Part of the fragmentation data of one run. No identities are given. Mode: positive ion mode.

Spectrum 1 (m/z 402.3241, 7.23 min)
mass, I
91.056, 414
120.081, 5127
123.114, 414
133.083, 468
135.120, 737
146.097, 486
166.085, 10000
167.090, 1277
219.207, 629
229.089, 504
298.299, 450
325.270, 540
356.294, 828
360.265, 432
400.283, 558

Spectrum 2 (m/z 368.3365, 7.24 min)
mass, I
116.989, 905
118.086, 1193
121.105, 1111
123.070, 988
132.101, 10000
133.104, 823
135.115, 864
144.081, 947
148.118, 782
173.135, 905
219.208, 782
237.220, 1687
299.196, 782
317.204, 988
322.311, 2798
329.197, 741
350.301, 823
359.763, 782
365.123, 823
366.133, 5391

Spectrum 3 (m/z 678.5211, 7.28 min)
mass, I
119.086, 2911
138.984, 2405
200.140, 2405
285.051, 3292
294.862, 2911
323.303, 2785
337.105, 3038
338.118, 4430
365.136, 10000
366.140, 1898
427.347, 2405
530.336, 2785
621.311, 2405
658.509, 2531
671.758, 3292
674.529, 2785
675.536, 2785

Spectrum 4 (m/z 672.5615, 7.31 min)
mass, I
131.075, 1832
133.086, 2290
159.992, 1450
163.070, 1832
175.097, 1908
177.112, 3511
213.162, 1450
214.232, 1756
221.137, 2366
257.262, 1450
265.167, 2748
266.155, 1527
267.187, 1450
285.282, 2595
309.188, 1527
416.249, 1527
424.885, 1527
449.403, 2061
459.287, 2901
465.805, 1527
490.128, 2061
588.807, 1527
593.249, 1527
613.727, 1603
625.476, 1603
655.496, 10000
656.497, 3740
657.524, 1908

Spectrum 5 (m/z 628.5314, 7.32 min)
mass, I
107.974, 1587
127.150, 1666
131.069, 1666
142.937, 1904
167.006, 1666
191.062, 1587
198.235, 1666
223.152, 1507
243.212, 1507
245.197, 1666
256.988, 1507
285.275, 4363
309.191, 1666
327.204, 1587
329.304, 2697
330.304, 1904
337.128, 1745
365.128, 1587
373.345, 1666
409.265, 1587
415.247, 3887
435.374, 2142
541.211, 1745
545.121, 1587
611.473, 10000
612.474, 5394
626.479, 1587
626.527, 1745

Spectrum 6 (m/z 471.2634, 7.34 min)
mass, I
141.938, 8890
270.244, 7407
319.183, 7407
347.260, 7038
367.280, 7038
431.161, 10000

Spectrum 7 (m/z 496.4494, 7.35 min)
mass, I
98.110, 871
117.937, 601
121.014, 630
133.087, 450
162.117, 601
177.111, 1592
178.117, 601
197.223, 540
221.135, 1021
241.255, 511
242.261, 781
246.132, 601
265.155, 601
283.138, 601
283.173, 3723
284.172, 1411
285.278, 2012
286.285, 660
297.795, 571
317.842, 660
329.305, 660
343.760, 601
435.067, 630
449.254, 691
479.393, 10000
480.399, 3364
481.406, 1021
490.863, 811

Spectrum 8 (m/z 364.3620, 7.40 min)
mass, I
89.060, 2598
120.983, 2598
127.112, 2467
133.086, 4155
151.095, 10000
159.121, 2727
232.047, 2598
243.104, 3896
285.270, 2467
347.317, 6235

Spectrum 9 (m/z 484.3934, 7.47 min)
mass, I
98.069, 620
107.968, 728
146.092, 593
252.160, 647
254.144, 809
255.273, 620
285.192, 566
299.291, 674
335.772, 674
342.693, 647
359.771, 620
363.249, 755
370.729, 1105
371.229, 674
375.198, 620
377.737, 647
444.926, 620
447.294, 593
461.841, 701
467.343, 997
471.004, 647
471.354, 647
475.853, 10000
476.354, 4690
476.853, 1725
477.356, 674
478.332, 2507
478.827, 1617

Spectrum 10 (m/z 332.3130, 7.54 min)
mass, I
103.053, 932
105.032, 1222
105.069, 7780
105.093, 740
106.037, 675
106.071, 643
107.966, 643
109.099, 643
116.062, 611
122.095, 10000
123.101, 1222
149.060, 6333
150.063, 1608
151.060, 643
185.117, 579
191.012, 643
228.235, 450
245.104, 611
292.260, 675
314.075, 707
330.293, 611

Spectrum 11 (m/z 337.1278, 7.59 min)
mass, I
291.122, 10000

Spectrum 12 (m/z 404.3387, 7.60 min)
mass, I
96.087, 438
103.051, 503
120.081, 5972
121.085, 788
166.086, 10000
167.090, 1991
239.235, 438
285.071, 416
289.266, 438
302.946, 416
303.233, 416
358.312, 613
359.317, 460
384.326, 481
402.354, 613
402.392, 460

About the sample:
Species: Homo sapiens
Mass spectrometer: maXis
Material: skin swab
Dataset: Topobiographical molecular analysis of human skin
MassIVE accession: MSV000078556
